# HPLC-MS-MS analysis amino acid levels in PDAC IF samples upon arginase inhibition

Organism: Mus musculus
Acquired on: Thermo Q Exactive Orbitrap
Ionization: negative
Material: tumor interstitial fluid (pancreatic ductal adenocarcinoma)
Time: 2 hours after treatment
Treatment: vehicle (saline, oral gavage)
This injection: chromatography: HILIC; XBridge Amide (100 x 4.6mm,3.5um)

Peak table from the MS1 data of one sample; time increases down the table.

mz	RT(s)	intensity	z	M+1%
208.975	330	5.2e4	-	-
125.042	330	4.6e4	-	-
169.834	330	4.5e4	-	-
172.999	330	4.4e4	-	-
192.991	330	4.0e4	-	-
188.973	330	3.9e4	-	-
232.925	330	2.7e4	-	-
286.912	330	2.7e4	-	-
209.934	330	2.5e4	-	-
92.026	330	2.4e4	-	-
174.013	330	2.2e4	-	-
65.016	330	2.2e4	-	-
74.033	330	1.7e4	-	-
136.991	331	4.6e5	-	-
398.267	331	2.4e5	1	23
454.292	331	2.2e5	1	26
208.935	331	2.0e5	-	-
145.087	331	1.6e5	-	-
401.241	331	1.5e5	1	19
108.902	331	1.1e5	-	-
210.932	331	8.8e4	-	-
278.153	331	8.8e4	-	-
110.899	331	8.0e4	-	-
109.041	331	7.6e4	-	-
296.066	331	7.0e4	-	-
401.301	331	4.3e4	-	-
223.013	331	4.3e4	-	-
194.906	331	3.8e4	-	-
280.150	331	3.4e4	-	-
161.012	331	3.4e4	-	-
105.960	331	3.3e4	-	-
416.193	331	2.6e4	-	-
298.063	331	2.5e4	-	-
141.062	331	1.9e4	-	-
217.048	333	6.3e4	-	-
207.039	333	6.3e4	-	-
87.045	333	4.8e4	-	-
233.020	333	3.9e4	-	-
120.057	333	2.9e4	-	-
126.033	334	9.1e4	-	-
